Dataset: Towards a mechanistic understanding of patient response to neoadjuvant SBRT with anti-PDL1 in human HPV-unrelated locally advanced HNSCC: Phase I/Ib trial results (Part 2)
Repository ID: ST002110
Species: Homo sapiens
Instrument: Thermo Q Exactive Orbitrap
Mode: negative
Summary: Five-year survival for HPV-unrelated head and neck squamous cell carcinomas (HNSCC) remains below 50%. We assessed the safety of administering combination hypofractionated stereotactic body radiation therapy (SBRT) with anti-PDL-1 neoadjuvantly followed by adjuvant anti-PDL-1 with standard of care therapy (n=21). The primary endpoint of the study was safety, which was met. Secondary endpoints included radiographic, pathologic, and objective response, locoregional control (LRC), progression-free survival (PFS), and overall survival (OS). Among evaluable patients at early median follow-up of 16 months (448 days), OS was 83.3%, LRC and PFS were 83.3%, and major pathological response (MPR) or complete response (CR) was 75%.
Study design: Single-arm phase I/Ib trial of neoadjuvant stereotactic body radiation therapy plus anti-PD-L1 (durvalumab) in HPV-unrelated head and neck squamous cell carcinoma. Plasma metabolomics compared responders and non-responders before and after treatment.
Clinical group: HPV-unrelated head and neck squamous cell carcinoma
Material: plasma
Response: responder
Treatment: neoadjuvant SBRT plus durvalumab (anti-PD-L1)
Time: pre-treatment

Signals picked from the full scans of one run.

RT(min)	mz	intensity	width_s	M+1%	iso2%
0.75	341.999	2.0e4	16	-	-
0.76	398.987	4.9e4	3	-	-
0.76	345.002	2.1e4	3	-	-
0.76	396.972	1.8e4	2	-	-
0.76	267.058	1.6e4	2	-	-
0.77	316.984	1.4e5	3	-	-
0.77	234.981	1.3e5	3	-	-
0.77	113.021	9.1e4	4	-	-
0.77	384.972	6.7e4	3	-	-
0.77	240.928	5.0e4	6	-	-
0.77	196.946	5.0e4	6	-	-
0.77	400.945	4.2e4	3	-	-
0.77	263.012	4.2e4	4	-	-
0.77	346.974	3.9e4	3	-	-
0.77	450.943	3.8e4	3	-	-
0.77	249.964	3.8e4	5	-	-
0.77	254.906	3.5e4	5	-	-
0.77	345.015	3.4e4	2	-	-
0.77	518.930	3.3e4	3	-	-
0.77	534.904	3.2e4	3	-	-
0.77	438.944	2.9e4	2	-	-
0.77	452.960	2.9e4	2	-	-
0.77	588.876	2.9e4	3	-	-
0.77	414.961	2.8e4	3	-	-
0.77	264.971	2.6e4	3	-	-
0.77	602.892	2.1e4	2	-	-
0.77	360.928	2.1e4	2	-	-
0.77	464.959	2.1e4	2	-	-
0.77	468.932	2.1e4	2	-	-
0.77	656.864	1.9e4	2	-	-
0.77	482.948	1.8e4	2	-	-
0.77	175.071	1.4e4	19	-	-
0.78	302.969	1.7e5	3	-	-
0.78	181.009	9.9e4	4	-	-
0.78	248.997	8.7e4	3	-	-
0.78	370.956	7.0e4	3	-	-
0.78	332.958	5.2e4	3	-	-
0.78	436.928	4.7e4	3	-	-
0.78	382.956	4.3e4	3	-	-
0.78	520.889	4.0e4	3	-	-
0.78	292.940	3.8e4	3	-	-
0.78	504.915	3.7e4	3	-	-
0.78	490.899	3.5e4	2	-	-
0.78	172.940	3.0e4	6	-	-
0.78	466.917	2.9e4	2	-	-
0.78	574.861	2.5e4	2	-	-
0.78	424.928	2.5e4	2	-	-
0.78	454.917	2.4e4	3	-	-
0.78	376.902	2.1e4	2	-	-
0.78	480.871	1.7e4	2	-	-
0.78	348.933	1.6e4	2	-	-
0.78	288.953	2.1e5	3	-	-
0.78	318.943	7.6e4	3	-	-
0.78	368.940	7.1e4	3	-	-
0.78	356.941	6.9e4	3	-	-
0.78	278.924	6.3e4	3	-	-
0.78	422.912	6.1e4	3	-	-
0.78	386.930	5.5e4	3	-	-
0.78	372.914	5.3e4	3	-	-
0.78	506.874	4.6e4	3	-	-
0.78	322.914	4.1e4	4	-	-
0.78	452.902	4.1e4	3	-	-
0.78	250.955	3.6e4	3	-	-
0.78	294.898	3.1e4	3	-	-
0.78	398.931	2.5e4	3	-	-
0.78	440.902	2.4e4	2	-	-
0.78	346.911	2.3e4	2	-	-
0.78	522.847	2.1e4	2	-	-
0.79	166.993	1.8e5	5	-	-
0.79	302.911	1.7e5	3	-	-
0.79	354.925	1.5e5	3	-	-
0.79	300.953	1.2e5	3	-	-
0.79	370.899	1.0e5	2	-	-
0.79	254.926	1.0e5	5	-	-
0.79	276.908	9.9e4	2	-	-
0.79	326.930	9.5e4	3	-	-
0.79	304.927	8.6e4	3	-	-
0.79	128.979	7.9e4	4	-	-
0.79	316.927	7.5e4	3	-	-
0.79	236.939	6.6e4	3	-	-
0.79	438.886	6.5e4	3	-	-
0.79	292.882	6.4e4	2	-	-
0.79	344.896	6.0e4	2	-	-
0.79	210.936	5.7e4	2	-	-
0.79	384.915	5.3e4	3	-	-
0.79	410.891	4.6e4	3	-	-
0.79	201.025	4.4e4	7	-	-
0.79	394.917	4.3e4	2	-	-
0.79	318.885	4.2e4	3	-	-
0.79	270.900	4.1e4	3	-	-
0.79	246.981	4.1e4	5	-	-
0.79	360.870	3.9e4	2	-	-
0.79	142.995	3.6e4	5	-	-
0.79	478.879	3.6e4	1	-	-
0.79	278.905	3.2e4	3	-	-
0.79	314.969	3.2e4	4	-	-
0.79	182.967	3.1e4	5	-	-
0.79	386.873	3.0e4	2	-	-
0.79	412.883	2.8e4	2	-	-
0.79	280.921	2.6e4	2	-	-
0.79	454.860	2.5e4	2	-	-
0.79	330.943	2.5e4	3	-	-
0.79	338.888	2.4e4	3	-	-
0.79	428.857	2.4e4	3	-	-
0.79	130.956	2.4e4	6	-	-
0.79	358.911	2.3e4	3	-	-
0.79	408.933	2.2e4	2	-	-
0.79	320.901	2.1e4	3	-	-
0.79	262.955	2.0e4	3	-	-
0.79	244.897	2.0e4	4	-	-
0.79	346.892	2.0e4	2	-	-
0.79	468.850	1.9e4	2	-	-
0.79	332.901	1.8e4	2	-	-
0.79	266.879	1.5e4	3	-	-
0.79	189.040	1.4e4	3	-	-
0.79	176.043	1.4e4	9	-	-
0.80	258.942	1.7e5	3	-	-
0.80	232.965	1.6e5	4	-	-
0.80	208.921	1.6e5	3	-	-
0.80	92.927	1.4e5	5	-	-
0.80	274.916	1.0e5	3	-	-
0.80	94.924	9.4e4	5	-	-
0.80	248.939	7.1e4	4	-	-
0.80	224.895	6.6e4	3	-	-
0.80	342.904	6.4e4	3	-	-
0.80	187.097	6.3e4	4	-	-
0.80	324.914	6.1e4	3	-	-
0.80	248.913	5.8e4	4	-	-
0.80	168.951	5.6e4	4	-	-
0.80	272.958	5.2e4	3	-	-
0.80	210.918	5.1e4	3	-	-
0.80	340.888	4.9e4	3	-	-
0.80	162.967	4.7e4	23	-	-
0.80	142.948	4.7e4	4	-	-
0.80	250.898	4.4e4	3	-	-
0.80	186.938	4.2e4	5	-	-
0.80	232.944	3.6e4	5	-	-
0.80	392.902	3.5e4	2	-	-
0.80	408.876	3.4e4	2	-	-
0.80	316.901	3.4e4	2	-	-
0.80	264.888	3.3e4	3	-	-
0.80	340.945	3.3e4	3	-	-
0.80	290.924	2.8e4	3	-	-
0.80	358.878	2.7e4	2	-	-
0.80	144.953	2.4e4	4	-	-
0.80	356.920	2.4e4	2	-	-
0.80	332.875	2.4e4	2	-	-
0.80	200.889	2.3e4	5	-	-
0.80	226.892	2.2e4	3	-	-
0.80	356.862	2.1e4	2	-	-
0.80	250.910	2.0e4	2	-	-
0.80	364.906	1.9e4	3	-	-
0.80	236.922	1.8e4	3	-	-
0.80	460.889	1.8e4	2	-	-
0.80	132.921	1.7e4	4	-	-
0.80	148.979	1.5e4	2	-	-
0.81	256.927	7.4e4	4	-	-
0.81	296.919	4.3e4	3	-	-
0.81	230.947	3.9e4	4	-	-
0.81	198.892	3.4e4	5	-	-
0.81	288.932	3.0e4	3	-	-
0.81	290.890	2.8e4	2	-	-
0.81	226.931	2.4e4	3	-	-
0.81	238.884	2.4e4	4	-	-
0.81	222.902	2.0e4	4	-	-
0.81	314.885	2.0e4	3	-	-
0.81	344.998	1.9e4	21	-	-
0.81	330.859	1.9e4	2	-	-
0.81	160.934	1.6e4	2	-	-
0.81	378.865	1.6e4	3	-	-
0.81	338.930	1.5e4	4	-	-
0.81	202.912	1.2e4	4	-	-
0.81	328.867	1.1e4	3	-	-
0.81	206.928	1.4e5	4	-	-
0.81	272.901	8.0e4	4	-	-
0.81	262.872	4.5e4	5	-	-
0.81	369.983	3.8e4	16	-	-
0.81	222.936	3.7e4	5	-	-
0.81	302.864	3.4e4	4	-	-
0.81	312.893	3.0e4	4	-	-
0.81	334.896	2.6e4	4	-	-
0.81	288.875	2.4e4	4	-	-
0.81	168.972	2.3e4	6	-	-
0.81	115.000	2.2e4	6	-	-
0.81	156.964	1.6e4	7	-	-
0.81	240.882	1.5e4	4	-	-
0.81	120.948	1.4e4	5	-	-
0.81	96.921	1.3e4	5	-	-
0.81	236.892	1.2e4	3	-	-
0.81	224.934	1.1e4	2	-	-
0.81	344.875	9.1e3	4	-	-
0.82	180.925	1.3e5	5	-	-
0.82	228.931	1.1e5	4	-	-
0.82	74.960	7.5e4	10	-	-
0.82	100.963	6.2e4	10	-	-
0.82	118.950	5.8e4	9	-	-
0.82	196.899	5.8e4	7	-	-
0.82	154.927	5.2e4	11	-	-
0.82	166.935	4.3e4	4	-	-
0.82	220.944	4.1e4	6	-	-
0.82	182.922	3.9e4	5	-	-
0.82	310.878	3.8e4	4	-	-
0.82	246.898	3.8e4	4	-	-
0.82	220.918	3.6e4	4	-	-
0.82	114.979	3.3e4	6	-	-
0.82	294.904	3.0e4	4	-	-
0.82	76.957	2.8e4	11	-	-
0.82	144.974	2.7e4	4	-	-
0.82	268.925	2.5e4	3	-	-
0.82	129.016	2.5e4	12	-	-
0.82	200.954	2.4e4	9	-	-
0.82	260.879	2.4e4	4	-	-
0.82	350.870	2.1e4	4	-	-
0.82	214.866	1.8e4	5	-	-
0.82	238.910	1.8e4	5	-	-
0.82	264.869	1.7e4	4	-	-
0.82	156.924	1.7e4	11	-	-
0.82	248.895	1.6e4	4	-	-
0.82	326.851	1.6e4	4	-	-
0.82	368.836	1.6e4	4	-	-
0.82	278.846	1.5e4	5	-	-
0.82	222.915	1.4e4	4	-	-
0.82	160.948	1.4e4	3	-	-
0.82	310.935	1.4e4	4	-	-
0.82	416.842	1.3e4	3	-	-
0.82	176.909	1.2e4	8	-	-
0.82	240.947	1.2e4	4	-	-
0.82	184.949	1.1e4	16	-	-
0.82	242.905	1.1e4	4	-	-
0.82	124.982	1.1e4	6	-	-
0.82	366.844	1.1e4	2	-	-
0.82	326.909	1.1e4	4	-	-
0.82	140.932	1.1e4	7	-	-
0.82	152.938	1.0e4	24	-	-
0.82	138.998	9.1e3	6	-	-
0.83	188.938	1.0e5	7	-	-
0.83	178.933	9.1e4	7	-	-
0.83	204.913	8.9e4	7	-	-
0.83	244.906	8.9e4	4	-	-
0.83	204.970	7.4e4	5	-	-
0.83	122.966	6.0e4	3	-	-
0.83	150.961	5.1e4	4	-	-
0.83	164.977	2.7e4	3	-	-
0.83	270.942	2.7e4	4	-	-
0.83	182.930	2.4e4	9	-	-
0.83	180.951	2.2e4	8	-	-
0.83	198.897	2.0e4	7	-	-
0.83	224.915	1.9e4	7	-	-
0.83	134.924	1.8e4	4	-	-
0.83	240.889	1.7e4	5	-	-
0.83	216.902	1.2e4	7	-	-
0.83	156.907	1.1e4	8	-	-
0.83	143.914	1.1e4	10	-	-
0.83	212.873	1.0e4	3	-	-
0.83	202.952	7.5e3	2	-	-
0.84	220.887	3.5e4	10	-	-
0.84	166.956	3.3e4	9	-	-
0.84	158.943	2.8e4	9	-	-
0.84	187.009	2.5e4	3	-	-
0.84	138.940	2.0e4	8	-	-
0.84	216.928	1.4e4	9	-	-
0.85	182.988	1.7e4	10	-	-
0.86	99.990	4.4e4	7	-	-
0.86	80.000	3.7e4	6	-	-
0.87	202.048	6.2e4	2	-	-
0.87	248.054	5.7e4	2	-	-
0.87	178.050	4.3e4	2	-	-
0.87	194.045	2.2e4	2	-	-
0.87	238.025	1.8e4	2	-	-
0.87	270.036	1.3e4	2	-	-
0.87	151.025	8.0e3	2	-	-
0.88	91.029	1.3e5	5	-	-
0.88	170.079	7.4e4	2	-	-
0.88	312.109	5.0e4	3	-	-
0.88	238.067	3.5e4	2	-	-
0.88	214.048	3.2e4	2	-	-
0.88	212.090	3.1e4	2	-	-
0.88	188.045	2.4e4	3	-	-
0.88	214.069	1.4e4	2	-	-
0.88	72.968	9.3e3	10	-	-
0.89	189.091	1.3e5	6	13	-
0.89	82.016	1.1e4	23	-	-
0.91	91.029	1.5e5	2	-	-
0.91	134.972	3.2e4	16	-	-
0.91	383.987	1.6e4	11	-	-
0.91	178.902	1.5e4	10	-	-
0.91	233.082	1.2e4	5	-	-
0.91	197.067	1.0e4	10	-	-
0.91	255.064	9.9e3	4	-	-
0.91	156.954	9.1e3	10	-	-
0.91	196.868	8.5e3	8	-	-
0.91	138.889	8.3e3	50	-	-
0.91	199.133	6.8e3	13	-	-
0.91	171.121	6.8e3	6	-	-
0.91	353.995	7.2e3	8	-	-
0.92	344.005	2.7e4	18	-	-
0.92	194.905	1.8e4	27	-	-
0.92	192.022	1.6e4	32	-	-
0.92	132.981	1.6e4	17	-	-
0.92	130.050	9.7e3	29	-	-
0.92	199.097	9.1e3	12	-	-
0.92	96.976	7.8e3	16	-	-
0.92	241.217	7.7e3	6	-	-
0.93	100.984	1.3e5	11	-	-
0.93	116.958	4.5e4	10	-	-
0.93	188.905	2.1e4	9	-	-
0.93	90.970	2.1e4	10	-	-
0.93	136.961	1.7e4	12	-	-
0.93	156.920	1.6e4	14	-	-
0.93	351.997	1.5e4	18	-	-
0.93	138.909	1.3e4	10	-	-
0.93	161.011	1.2e4	33	-	-
0.93	184.967	1.1e4	10	-	-
0.93	98.954	1.1e4	53	-	-
0.93	118.931	9.5e3	7	-	-
0.93	161.099	8.7e3	12	-	-
0.93	98.965	8.1e3	7	-	-
0.93	142.061	8.1e3	7	-	-
0.93	176.949	7.9e3	2	-	-
0.93	150.946	7.1e3	12	-	-
0.95	261.942	7.8e3	9	-	-
0.96	253.809	1.3e5	56	-	-
0.96	159.893	5.6e4	56	-	-
0.96	160.892	5.2e4	57	-	-
0.96	226.830	4.8e4	13	-	-
0.96	131.070	3.9e4	10	-	-
0.96	164.894	3.5e4	48	-	-
0.96	161.893	3.0e4	53	-	-
0.96	232.000	9.8e3	26	-	-
0.96	149.060	6.3e3	4	-	-
0.96	66.008	4.2e4	38	-	-
0.96	98.011	9.1e3	43	-	-
0.97	74.992	9.2e3	12	-	-
1.00	196.894	6.8e3	7	-	-
1.01	130.013	6.3e3	4	-	-
1.01	108.027	5.1e3	3	-	-
1.01	76.969	1.4e4	49	-	-
1.01	141.066	9.7e3	31	-	-
1.01	306.961	6.4e3	8	-	-
1.01	120.953	5.9e3	2	-	-
1.02	196.842	1.2e5	52	-	-
1.02	135.893	1.0e5	25	-	-
1.02	198.839	7.2e4	52	-	-
1.02	162.892	6.8e4	57	-	-
1.02	156.894	4.7e4	55	-	-
1.02	295.807	4.4e4	54	-	-
1.02	132.899	4.1e4	24	-	-
1.02	137.891	3.3e4	21	-	-
1.02	144.998	3.0e4	31	-	-
1.02	158.892	3.0e4	53	-	-
1.02	174.991	2.3e4	40	-	-
1.02	102.987	1.4e4	21	-	-
1.02	159.014	1.4e4	20	-	-
1.02	117.003	1.3e4	19	-	-
1.02	95.979	1.2e4	18	-	-
1.02	146.996	6.4e3	9	-	-
1.02	246.939	5.7e3	2	-	-
1.03	84.008	9.7e4	52	-	-
1.03	123.019	3.4e4	55	-	-
1.03	187.010	2.7e4	10	-	-
1.03	297.072	2.3e4	9	-	-
1.03	145.051	2.0e4	36	-	-
1.03	83.000	1.5e4	30	-	-
1.03	131.035	1.4e4	12	-	-
1.03	355.056	1.4e4	11	-	-
1.03	345.002	1.2e4	5	-	-
1.03	105.959	1.2e4	15	-	-
1.03	182.056	1.1e4	30	-	-
1.03	162.030	9.4e3	6	-	-
1.03	289.995	7.7e3	14	-	-
1.03	94.040	7.6e3	3	-	-
1.03	363.044	7.0e3	4	-	-
1.03	101.974	6.3e3	21	-	-
1.03	167.056	5.6e3	3	-	-
1.04	159.030	8.7e3	32	-	-
1.04	177.077	7.4e3	13	-	-
1.05	240.981	8.0e3	6	-	-
1.05	317.035	7.6e3	3	-	-
1.05	339.082	7.3e3	7	-	-
1.05	273.053	8.0e4	9	17	-
1.06	354.083	3.2e4	4	-	-
1.06	207.102	1.9e4	12	-	-
1.06	231.100	6.5e3	3	-	-
1.06	239.077	5.8e3	14	-	-
1.07	222.089	2.0e4	12	-	-
1.08	147.117	1.3e4	12	-	-
1.08	341.041	9.6e3	11	-	-
1.08	154.946	6.3e3	10	-	-
1.09	258.083	6.5e4	12	-	-
1.09	130.982	4.2e4	34	-	-
1.09	117.044	3.7e4	11	-	-
1.09	303.072	1.5e4	11	-	-
1.09	333.074	1.5e4	10	-	-
1.09	205.086	1.3e4	10	-	-
1.09	131.035	1.3e4	2	-	-
1.09	271.074	1.1e4	7	-	-
1.09	108.055	9.0e3	13	-	-
1.09	230.118	7.0e3	9	-	-
1.09	237.103	6.6e3	5	-	-
1.09	291.055	6.5e3	4	-	-
